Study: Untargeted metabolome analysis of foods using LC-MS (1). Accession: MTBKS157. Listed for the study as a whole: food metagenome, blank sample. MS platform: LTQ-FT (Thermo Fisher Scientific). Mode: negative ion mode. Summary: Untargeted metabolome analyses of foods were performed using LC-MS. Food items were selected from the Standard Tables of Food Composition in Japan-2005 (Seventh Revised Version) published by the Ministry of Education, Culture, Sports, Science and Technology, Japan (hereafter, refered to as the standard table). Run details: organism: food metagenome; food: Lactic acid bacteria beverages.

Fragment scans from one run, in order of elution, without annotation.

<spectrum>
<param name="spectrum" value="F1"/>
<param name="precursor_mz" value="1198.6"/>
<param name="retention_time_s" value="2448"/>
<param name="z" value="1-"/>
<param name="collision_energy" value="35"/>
<mz>786.6 787.5 830.6 831.5 832.5 871.6 872.7 873.5 874.6 875.4 876.5 912.7 913.6 914.5 915.5 916.4 917.5 931.0 931.6 956.5 957.5 958.4 959.5 974.7 975.5 976.6 1001.6 1002.5 1018.7 1019.5 1020.6 1111.5 1154.9 1155.6 1156.6 1181.6</mz>
<int>0.027 0.055 0.095 0.172 0.048 0.051 0.035 0.061 0.101 0.289 0.077 0.031 0.065 0.042 0.176 0.050 0.092 0.059 0.090 0.058 0.208 0.096 0.169 0.160 0.749 0.143 0.184 0.030 0.228 1.000 0.241 0.028 0.079 0.561 0.144 0.027</int>
</spectrum>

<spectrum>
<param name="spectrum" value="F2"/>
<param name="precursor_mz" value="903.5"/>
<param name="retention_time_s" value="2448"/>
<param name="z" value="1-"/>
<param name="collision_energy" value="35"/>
<mz>436.4 546.5 547.5 564.3 565.4 626.5 627.6 643.5 644.5 657.5 660.5 661.5 696.5 697.4 729.4 738.5 739.5 754.6 755.6 771.5 772.6 789.4 790.6 861.5 862.6 867.6 868.5 869.4 870.6 885.5 886.5 887.5</mz>
<int>0.036 0.078 0.045 0.068 0.034 0.091 0.050 0.214 0.151 0.022 0.050 0.044 0.051 0.037 0.026 0.058 0.026 0.040 0.025 1.000 0.838 0.086 0.039 0.074 0.043 0.038 0.085 0.118 0.048 0.333 0.640 0.284</int>
</spectrum>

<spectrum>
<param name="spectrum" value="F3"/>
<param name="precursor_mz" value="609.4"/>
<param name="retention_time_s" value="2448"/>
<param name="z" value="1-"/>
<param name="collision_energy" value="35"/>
<mz>222.2 240.3 286.3 339.4 385.3 549.5 565.5 567.4 568.4 592.5 593.5</mz>
<int>0.189 0.256 0.029 0.024 0.045 0.328 0.062 1.000 0.056 0.162 0.020</int>
</spectrum>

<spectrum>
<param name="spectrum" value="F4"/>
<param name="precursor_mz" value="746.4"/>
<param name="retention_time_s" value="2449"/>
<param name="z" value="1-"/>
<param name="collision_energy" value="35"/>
<mz>229.2 238.1 280.3 290.2 306.3 324.2 326.3 372.1 437.4 455.5 533.2 571.4 575.5 583.3 597.6 615.5 625.5 629.8 630.5 631.6 674.4 677.2 684.4 685.4 701.3 702.2 715.9 728.4 729.3</mz>
<int>0.033 0.084 0.020 0.154 0.064 0.070 0.156 0.022 0.906 0.173 0.059 0.110 0.022 0.021 0.030 1.000 0.021 0.036 0.102 0.164 0.063 0.024 0.047 0.058 0.022 0.035 0.087 0.106 0.077</int>
</spectrum>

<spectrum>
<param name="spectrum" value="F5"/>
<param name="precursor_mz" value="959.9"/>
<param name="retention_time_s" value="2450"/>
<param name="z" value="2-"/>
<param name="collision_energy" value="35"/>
<mz>794.9 795.6 814.6 843.6 864.3 870.2 879.2 890.9 895.6 900.2 906.2 915.2 921.2 930.3 936.2 942.2 945.2</mz>
<int>0.050 0.020 0.056 0.023 0.031 0.117 1.000 0.022 0.028 0.214 0.071 0.439 0.021 0.031 0.024 0.052 0.025</int>
</spectrum>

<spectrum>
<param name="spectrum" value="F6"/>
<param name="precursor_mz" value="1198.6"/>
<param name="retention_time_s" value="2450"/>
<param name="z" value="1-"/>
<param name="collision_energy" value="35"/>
<mz>786.5 787.5 830.6 831.5 832.5 871.6 872.5 873.5 874.6 875.5 876.6 913.6 914.7 915.5 916.4 917.4 930.4 931.5 956.6 957.5 958.7 959.5 960.5 974.4 975.5 976.4 1000.5 1001.4 1002.4 1018.7 1019.5 1020.5 1111.6 1155.5 1156.6 1181.4</mz>
<int>0.041 0.046 0.091 0.192 0.034 0.042 0.024 0.048 0.096 0.321 0.052 0.069 0.057 0.132 0.060 0.078 0.026 0.102 0.057 0.203 0.104 0.128 0.031 0.139 0.664 0.163 0.034 0.145 0.035 0.217 1.000 0.169 0.025 0.584 0.107 0.042</int>
</spectrum>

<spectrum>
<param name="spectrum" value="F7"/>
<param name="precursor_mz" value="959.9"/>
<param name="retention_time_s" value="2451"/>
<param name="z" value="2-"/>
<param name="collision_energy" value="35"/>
<mz>785.9 794.9 814.5 830.5 850.5 864.0 870.0 879.0 895.4 900.0 906.0 915.0 927.3 930.1 936.2 941.9 945.0</mz>
<int>0.031 0.066 0.039 0.022 0.032 0.044 0.106 1.000 0.032 0.185 0.042 0.505 0.024 0.029 0.032 0.069 0.026</int>
</spectrum>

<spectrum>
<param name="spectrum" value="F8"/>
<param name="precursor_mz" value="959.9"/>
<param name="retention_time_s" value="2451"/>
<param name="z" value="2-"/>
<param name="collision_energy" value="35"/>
<mz>786.2 795.2 814.7 830.4 850.8 864.2 870.2 871.1 879.0 879.6 891.2 895.7 900.3 901.1 906.3 915.2 916.0 921.1 927.3 930.1 936.2 942.2 942.9 945.2</mz>
<int>0.047 0.105 0.070 0.042 0.037 0.055 0.139 0.067 0.843 1.000 0.031 0.059 0.282 0.032 0.108 0.763 0.103 0.025 0.030 0.028 0.029 0.075 0.024 0.029</int>
</spectrum>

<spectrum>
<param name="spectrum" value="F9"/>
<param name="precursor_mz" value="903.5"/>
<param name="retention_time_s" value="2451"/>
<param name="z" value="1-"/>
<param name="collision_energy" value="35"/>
<mz>436.4 546.5 564.5 565.4 626.3 627.4 643.5 644.6 660.8 661.8 696.3 697.4 738.5 739.7 754.5 755.5 771.6 772.6 789.7 790.6 843.1 851.5 861.5 862.5 867.6 868.4 869.4 885.5 886.5 887.6</mz>
<int>0.036 0.077 0.034 0.043 0.072 0.066 0.171 0.173 0.067 0.028 0.058 0.068 0.021 0.028 0.059 0.035 0.803 1.000 0.047 0.063 0.029 0.025 0.057 0.098 0.035 0.084 0.111 0.188 0.530 0.297</int>
</spectrum>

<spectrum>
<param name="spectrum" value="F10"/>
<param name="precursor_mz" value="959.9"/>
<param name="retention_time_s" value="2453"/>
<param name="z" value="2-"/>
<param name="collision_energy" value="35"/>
<mz>786.2 794.9 795.6 850.7 864.3 870.3 879.2 895.6 900.2 906.2 915.2 936.2 941.9 942.5</mz>
<int>0.025 0.046 0.032 0.020 0.049 0.101 1.000 0.031 0.169 0.080 0.458 0.020 0.032 0.024</int>
</spectrum>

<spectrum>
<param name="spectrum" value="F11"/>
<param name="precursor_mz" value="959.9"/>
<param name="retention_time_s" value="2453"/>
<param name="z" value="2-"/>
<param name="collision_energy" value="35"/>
<mz>786.1 795.0 814.5 830.4 864.1 870.1 879.0 895.6 900.0 906.0 915.0 915.6 942.0</mz>
<int>0.034 0.091 0.035 0.023 0.073 0.096 1.000 0.027 0.178 0.042 0.539 0.025 0.043</int>
</spectrum>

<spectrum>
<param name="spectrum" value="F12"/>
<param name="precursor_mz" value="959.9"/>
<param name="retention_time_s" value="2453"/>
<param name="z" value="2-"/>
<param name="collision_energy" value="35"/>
<mz>786.3 795.2 814.4 815.2 850.8 855.4 864.0 870.2 879.2 880.0 895.6 900.3 906.3 907.1 915.0 915.6 930.3 942.0 942.7 945.1</mz>
<int>0.033 0.065 0.037 0.022 0.032 0.030 0.027 0.082 1.000 0.136 0.033 0.120 0.057 0.020 0.264 0.279 0.022 0.022 0.031 0.023</int>
</spectrum>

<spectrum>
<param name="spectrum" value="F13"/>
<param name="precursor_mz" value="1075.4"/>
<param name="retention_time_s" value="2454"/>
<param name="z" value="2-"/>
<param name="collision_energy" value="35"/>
<mz>784.4 873.2 906.1 908.2 921.2 930.2 943.1 1044.5 1053.7 1057.9 1569.5 1570.6 1860.6</mz>
<int>0.029 0.020 0.023 0.039 0.089 1.000 0.069 0.030 0.042 0.021 0.040 0.028 0.058</int>
</spectrum>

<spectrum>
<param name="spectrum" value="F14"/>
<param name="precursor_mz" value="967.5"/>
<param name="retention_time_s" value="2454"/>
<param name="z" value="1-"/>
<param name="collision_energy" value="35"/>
<mz>340.3 469.3 496.3 497.4 512.5 593.6 607.4 610.5 625.5 641.4 739.5 740.5 776.5 820.5 838.0 838.6 905.3 932.5 949.5 950.6</mz>
<int>0.058 0.083 0.033 0.054 0.042 0.022 0.032 0.022 0.051 0.122 0.024 0.053 0.084 0.325 0.072 1.000 0.022 0.032 0.483 0.214</int>
</spectrum>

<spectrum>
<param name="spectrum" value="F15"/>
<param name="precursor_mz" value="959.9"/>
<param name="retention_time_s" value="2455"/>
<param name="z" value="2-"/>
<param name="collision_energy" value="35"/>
<mz>795.1 814.7 830.5 850.7 864.2 870.3 879.2 891.2 895.6 900.2 906.2 915.2 921.2 942.1</mz>
<int>0.080 0.052 0.022 0.027 0.048 0.102 1.000 0.025 0.022 0.145 0.062 0.513 0.031 0.045</int>
</spectrum>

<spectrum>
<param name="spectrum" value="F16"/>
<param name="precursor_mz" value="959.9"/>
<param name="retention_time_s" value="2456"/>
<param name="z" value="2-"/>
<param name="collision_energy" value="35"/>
<mz>780.0 785.9 794.9 814.4 830.5 850.5 855.0 863.9 870.0 879.0 895.5 900.0 906.0 915.0 915.6 921.0 930.0 936.0 941.9 945.0</mz>
<int>0.020 0.020 0.060 0.039 0.031 0.031 0.022 0.058 0.096 1.000 0.021 0.132 0.066 0.477 0.025 0.021 0.020 0.021 0.040 0.026</int>
</spectrum>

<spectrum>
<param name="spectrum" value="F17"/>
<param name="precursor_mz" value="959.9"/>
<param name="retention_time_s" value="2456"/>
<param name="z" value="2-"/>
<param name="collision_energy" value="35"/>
<mz>786.3 795.2 814.7 830.4 864.2 870.3 871.2 879.2 880.0 900.3 901.0 906.2 915.3 916.0 942.2</mz>
<int>0.026 0.074 0.044 0.021 0.035 0.068 0.029 1.000 0.103 0.123 0.022 0.057 0.469 0.054 0.043</int>
</spectrum>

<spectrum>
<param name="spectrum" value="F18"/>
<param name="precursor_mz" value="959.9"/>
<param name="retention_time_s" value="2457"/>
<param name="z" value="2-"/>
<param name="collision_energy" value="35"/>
<mz>795.7 815.2 851.2 864.7 870.8 879.7 880.5 896.3 900.4 901.1 906.4 907.1 915.4 916.2 921.7 930.7 942.5 943.2</mz>
<int>0.065 0.041 0.025 0.044 0.115 1.000 0.081 0.022 0.085 0.060 0.034 0.033 0.204 0.281 0.023 0.020 0.026 0.033</int>
</spectrum>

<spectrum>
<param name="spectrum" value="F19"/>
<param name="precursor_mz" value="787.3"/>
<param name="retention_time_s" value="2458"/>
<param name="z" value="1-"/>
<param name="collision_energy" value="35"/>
<mz>250.2 292.2 380.2 437.2 543.2 658.4 725.5 743.5 769.3</mz>
<int>0.027 0.168 0.054 0.027 0.027 1.000 0.030 0.048 0.311</int>
</spectrum>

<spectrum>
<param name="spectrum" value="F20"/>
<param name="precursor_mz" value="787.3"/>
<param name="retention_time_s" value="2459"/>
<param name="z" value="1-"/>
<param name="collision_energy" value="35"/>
<mz>292.1 293.2 380.1 437.1 543.3 658.4 659.4 707.3 743.4 744.4 769.4 770.4</mz>
<int>0.204 0.031 0.080 0.027 0.029 1.000 0.453 0.024 0.047 0.022 0.298 0.156</int>
</spectrum>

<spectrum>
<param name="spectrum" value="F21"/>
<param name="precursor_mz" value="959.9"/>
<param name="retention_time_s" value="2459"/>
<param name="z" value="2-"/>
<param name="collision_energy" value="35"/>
<mz>786.6 795.6 815.2 851.1 865.1 870.7 871.6 879.7 880.5 896.2 900.7 901.6 906.4 907.1 915.5 916.1 921.9 936.7 942.8</mz>
<int>0.033 0.080 0.037 0.029 0.035 0.084 0.028 1.000 0.128 0.025 0.138 0.021 0.021 0.047 0.279 0.306 0.022 0.023 0.051</int>
</spectrum>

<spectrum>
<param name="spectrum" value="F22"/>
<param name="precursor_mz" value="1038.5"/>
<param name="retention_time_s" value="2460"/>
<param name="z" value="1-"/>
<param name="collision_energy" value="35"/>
<mz>809.6 817.5 861.5 879.5 914.5 923.6 932.4 948.3 950.5 958.5 959.5 976.5 994.6 1003.1 1003.7 1008.3 1020.5 1021.7</mz>
<int>0.021 0.046 0.024 0.046 0.116 0.024 0.091 0.065 0.032 0.065 0.291 1.000 0.956 0.036 0.065 0.036 0.894 0.131</int>
</spectrum>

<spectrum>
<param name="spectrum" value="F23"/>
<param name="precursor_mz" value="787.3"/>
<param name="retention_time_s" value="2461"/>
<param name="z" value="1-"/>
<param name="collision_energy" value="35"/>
<mz>250.1 292.1 380.2 543.2 658.4 725.3 743.6 769.4</mz>
<int>0.022 0.173 0.072 0.039 1.000 0.021 0.050 0.309</int>
</spectrum>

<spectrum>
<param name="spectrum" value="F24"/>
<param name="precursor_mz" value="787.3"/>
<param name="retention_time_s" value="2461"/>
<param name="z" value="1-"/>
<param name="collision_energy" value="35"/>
<mz>292.1 293.2 380.1 543.3 658.4 659.3 743.3 744.4 769.4 770.4</mz>
<int>0.163 0.033 0.078 0.036 1.000 0.407 0.042 0.026 0.325 0.119</int>
</spectrum>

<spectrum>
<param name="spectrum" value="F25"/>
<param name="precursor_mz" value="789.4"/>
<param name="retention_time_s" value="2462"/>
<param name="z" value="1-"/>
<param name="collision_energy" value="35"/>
<mz>292.1 293.1 436.3 546.6 582.4 624.5 626.5 643.6 658.7 659.4 660.5 729.6 747.5 753.4 754.4 770.4 771.5 772.5</mz>
<int>0.038 0.031 0.053 0.066 0.048 0.028 0.080 0.201 0.070 0.196 0.160 0.026 0.038 0.027 0.049 0.066 1.000 0.085</int>
</spectrum>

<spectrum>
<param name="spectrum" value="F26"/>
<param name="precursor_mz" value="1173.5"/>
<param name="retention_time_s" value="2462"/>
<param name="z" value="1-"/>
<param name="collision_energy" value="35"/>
<mz>500.4 672.2 695.6 711.5 793.5 824.6 882.6 904.4 921.7 922.5 939.5 957.6 982.6 996.5 1008.5 1014.5 1026.5 1027.6 1044.6 1137.5 1143.4 1155.5</mz>
<int>0.114 0.094 0.057 0.049 0.033 0.166 0.023 0.020 0.021 0.042 0.068 0.129 0.026 0.077 0.127 0.039 0.172 0.021 1.000 0.092 0.104 0.561</int>
</spectrum>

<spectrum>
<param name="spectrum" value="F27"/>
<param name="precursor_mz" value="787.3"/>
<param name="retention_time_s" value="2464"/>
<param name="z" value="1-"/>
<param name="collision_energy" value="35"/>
<mz>250.2 292.2 380.2 437.2 543.0 658.4 743.5 769.3</mz>
<int>0.021 0.177 0.063 0.024 0.027 1.000 0.066 0.299</int>
</spectrum>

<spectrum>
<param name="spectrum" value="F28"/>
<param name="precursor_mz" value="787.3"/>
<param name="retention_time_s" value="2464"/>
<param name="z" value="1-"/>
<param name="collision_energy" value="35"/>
<mz>292.1 293.2 380.1 437.1 543.2 658.4 659.5 743.5 744.3 769.3 770.4</mz>
<int>0.154 0.028 0.062 0.026 0.033 1.000 0.363 0.042 0.022 0.312 0.118</int>
</spectrum>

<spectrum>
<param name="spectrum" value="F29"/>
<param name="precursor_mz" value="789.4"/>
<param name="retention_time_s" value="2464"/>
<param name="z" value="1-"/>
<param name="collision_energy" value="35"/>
<mz>292.2 293.2 436.3 546.4 582.4 624.4 626.4 643.4 658.4 659.4 660.4 747.5 753.4 754.4 770.4 771.5 772.6</mz>
<int>0.021 0.032 0.054 0.077 0.046 0.025 0.096 0.187 0.027 0.208 0.161 0.034 0.025 0.052 0.089 1.000 0.068</int>
</spectrum>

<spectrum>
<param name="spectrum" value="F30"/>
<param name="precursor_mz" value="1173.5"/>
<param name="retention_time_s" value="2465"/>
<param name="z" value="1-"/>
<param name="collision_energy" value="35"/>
<mz>500.4 582.4 672.4 695.4 711.3 775.4 824.5 882.5 922.5 939.5 957.5 964.6 982.6 996.5 1008.4 1009.4 1014.5 1026.5 1044.5 1068.6 1125.5 1137.5 1143.4 1155.6</mz>
<int>0.161 0.025 0.086 0.074 0.057 0.033 0.241 0.027 0.067 0.108 0.170 0.021 0.036 0.043 0.117 0.028 0.057 0.186 1.000 0.024 0.034 0.156 0.114 0.587</int>
</spectrum>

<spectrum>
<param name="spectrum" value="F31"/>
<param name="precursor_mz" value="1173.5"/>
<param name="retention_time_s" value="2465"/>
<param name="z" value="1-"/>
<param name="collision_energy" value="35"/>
<mz>371.3 500.4 501.4 582.3 672.4 688.5 695.5 696.5 711.4 712.6 824.5 825.5 882.5 922.5 939.5 940.6 957.5 958.4 982.4 996.5 1008.5 1009.5 1014.5 1026.5 1027.5 1044.5 1045.6 1125.5 1126.6 1137.4 1138.1 1138.7 1143.6 1144.7 1155.5 1156.5</mz>
<int>0.041 0.207 0.035 0.031 0.130 0.027 0.099 0.030 0.071 0.027 0.300 0.079 0.052 0.080 0.121 0.047 0.191 0.057 0.032 0.050 0.123 0.071 0.046 0.212 0.120 1.000 0.516 0.047 0.030 0.075 0.047 0.045 0.118 0.051 0.569 0.304</int>
</spectrum>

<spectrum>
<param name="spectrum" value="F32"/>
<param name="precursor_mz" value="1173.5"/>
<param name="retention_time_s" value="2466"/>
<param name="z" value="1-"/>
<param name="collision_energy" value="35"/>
<mz>371.3 468.4 500.4 672.4 688.4 695.4 711.5 793.6 806.4 824.6 882.5 904.6 921.6 922.6 939.4 957.6 964.4 982.4 996.6 1008.6 1014.5 1026.5 1044.6 1125.6 1137.5 1143.5 1155.5</mz>
<int>0.032 0.021 0.170 0.072 0.021 0.086 0.066 0.030 0.029 0.235 0.041 0.037 0.024 0.041 0.144 0.134 0.032 0.035 0.030 0.154 0.044 0.219 1.000 0.036 0.125 0.155 0.463</int>
</spectrum>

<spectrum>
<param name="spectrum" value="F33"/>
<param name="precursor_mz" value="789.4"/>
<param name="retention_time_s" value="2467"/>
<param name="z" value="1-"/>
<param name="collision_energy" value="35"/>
<mz>292.1 293.2 436.4 546.5 564.3 582.5 624.5 626.4 643.4 658.6 659.4 660.4 747.6 753.5 754.6 770.3 771.5 772.5</mz>
<int>0.022 0.026 0.030 0.088 0.039 0.042 0.021 0.097 0.189 0.051 0.153 0.157 0.040 0.022 0.051 0.047 1.000 0.087</int>
</spectrum>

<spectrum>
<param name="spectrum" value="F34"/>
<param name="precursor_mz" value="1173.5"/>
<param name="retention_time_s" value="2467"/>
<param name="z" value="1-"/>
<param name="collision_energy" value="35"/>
<mz>371.2 500.3 501.3 582.3 672.3 695.4 711.5 775.4 793.5 824.4 825.6 882.5 904.7 905.5 922.5 939.4 940.4 957.5 958.5 964.4 982.7 996.4 1008.4 1009.4 1014.5 1026.5 1027.5 1044.5 1045.5 1125.7 1137.6 1138.7 1143.5 1144.7 1155.5 1156.5</mz>
<int>0.050 0.180 0.029 0.027 0.059 0.125 0.046 0.020 0.024 0.217 0.072 0.031 0.031 0.020 0.067 0.097 0.041 0.146 0.073 0.034 0.045 0.026 0.104 0.128 0.046 0.166 0.087 1.000 0.432 0.028 0.066 0.045 0.083 0.058 0.597 0.232</int>
</spectrum>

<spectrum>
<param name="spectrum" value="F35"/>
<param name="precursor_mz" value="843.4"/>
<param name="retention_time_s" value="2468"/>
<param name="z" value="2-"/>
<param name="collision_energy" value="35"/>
<mz>404.3 617.1 626.1 677.9 711.6 723.9 726.6 739.8 740.5 752.2 755.2 758.8 761.1 763.9 764.6 768.2 770.1 779.2 785.9 786.5 804.4 810.7 813.4 814.1 819.6 820.7 825.6 826.5 828.4 829.1 830.4 834.4 856.5 1234.5 1235.6 1252.5</mz>
<int>0.043 0.060 0.110 0.030 0.044 0.031 0.169 0.057 0.034 0.042 0.248 0.056 0.138 0.145 0.086 0.034 0.381 0.732 0.041 0.051 0.073 0.084 0.067 0.043 0.691 0.034 0.414 0.075 1.000 0.410 0.152 0.044 0.046 0.062 0.039 0.052</int>
</spectrum>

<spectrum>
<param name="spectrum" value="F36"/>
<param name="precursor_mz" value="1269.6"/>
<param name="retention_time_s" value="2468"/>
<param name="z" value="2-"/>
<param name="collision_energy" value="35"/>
<mz>595.5 706.7 957.6 960.0 960.7 999.9 1002.5 1018.3 1036.1 1036.7 1064.5 1098.9 1099.8 1122.4 1131.8 1140.3 1150.0 1155.7 1161.4 1179.5 1188.5 1207.4 1231.1 1240.2 1251.5 1252.3 1914.0 1952.9 1956.9 1963.5 1966.9 1969.1 1969.8 1973.5 1974.1 1992.4</mz>
<int>0.036 0.096 0.049 0.043 0.056 0.058 0.128 0.124 0.177 0.126 0.127 0.108 0.099 0.076 0.070 0.127 0.142 0.090 0.079 0.188 0.273 0.211 0.168 0.098 0.350 0.047 0.036 0.159 1.000 0.042 0.069 0.048 0.047 0.061 0.038 0.303</int>
</spectrum>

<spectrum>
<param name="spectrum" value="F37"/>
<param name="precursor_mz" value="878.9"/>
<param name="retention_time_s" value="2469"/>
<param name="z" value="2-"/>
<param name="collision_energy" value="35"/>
<mz>458.2 625.7 634.5 721.5 730.4 759.3 762.1 764.9 771.0 774.5 775.4 777.6 780.1 781.5 786.1 787.1 790.7 795.2 796.7 799.7 805.7 814.5 815.1 830.5 839.9 845.9 846.5 848.9 855.1 861.2 864.1 927.5 1234.5 1235.7 1252.6 1263.6</mz>
<int>0.031 0.049 0.032 0.059 0.051 0.030 0.181 0.033 0.170 0.061 0.028 0.050 0.275 0.049 0.524 0.049 0.127 0.499 0.068 0.174 0.307 0.594 0.220 0.146 0.032 0.056 0.026 0.082 0.572 0.275 1.000 0.104 0.058 0.047 0.035 0.050</int>
</spectrum>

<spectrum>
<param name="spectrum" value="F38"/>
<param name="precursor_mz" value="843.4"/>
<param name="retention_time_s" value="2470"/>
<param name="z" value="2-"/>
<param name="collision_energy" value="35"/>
<mz>617.0 625.9 702.6 726.7 735.5 738.9 739.8 744.3 746.0 748.8 755.2 758.5 760.9 761.5 763.9 764.5 770.2 771.1 779.0 779.6 786.0 804.5 810.8 813.4 816.7 819.6 820.5 825.6 826.6 828.6 830.4 831.5 834.4 856.5 1234.6 1252.6</mz>
<int>0.039 0.073 0.034 0.101 0.039 0.060 0.035 0.047 0.035 0.048 0.155 0.032 0.096 0.055 0.112 0.083 0.253 0.032 0.372 0.194 0.062 0.059 0.089 0.137 0.032 0.586 0.039 0.378 0.059 1.000 0.124 0.038 0.056 0.030 0.049 0.033</int>
</spectrum>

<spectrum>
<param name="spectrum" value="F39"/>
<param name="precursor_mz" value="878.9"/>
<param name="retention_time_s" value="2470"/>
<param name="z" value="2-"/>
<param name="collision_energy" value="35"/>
<mz>625.8 626.5 721.6 730.5 762.1 771.2 774.4 775.3 777.3 780.2 781.2 786.1 787.1 790.4 795.2 796.1 797.1 799.6 800.3 805.7 814.7 815.7 830.4 846.2 849.0 855.2 856.1 861.2 862.0 864.2 865.0 870.1 927.4 928.4 1234.5 1252.5</mz>
<int>0.041 0.036 0.077 0.073 0.103 0.114 0.037 0.042 0.068 0.247 0.040 0.555 0.065 0.094 0.517 0.068 0.042 0.162 0.038 0.264 0.586 0.078 0.138 0.055 0.039 0.385 0.074 0.256 0.053 1.000 0.100 0.080 0.078 0.044 0.047 0.042</int>
</spectrum>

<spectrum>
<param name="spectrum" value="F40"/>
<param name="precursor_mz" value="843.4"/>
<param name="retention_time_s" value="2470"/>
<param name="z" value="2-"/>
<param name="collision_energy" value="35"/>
<mz>374.3 458.2 626.0 634.5 726.7 735.5 739.9 746.3 750.3 752.2 755.2 761.1 764.2 769.9 770.5 779.2 785.8 804.4 810.8 813.4 814.1 819.7 820.6 825.7 826.6 828.4 829.1 830.4 831.5 834.5 856.4 1192.5 1234.5 1235.7 1252.4 1453.8</mz>
<int>0.049 0.039 0.128 0.054 0.120 0.063 0.055 0.050 0.047 0.040 0.176 0.110 0.205 0.205 0.233 0.780 0.081 0.041 0.062 0.097 0.050 0.622 0.109 0.364 0.113 1.000 0.657 0.125 0.048 0.234 0.042 0.044 0.064 0.042 0.055 0.041</int>
</spectrum>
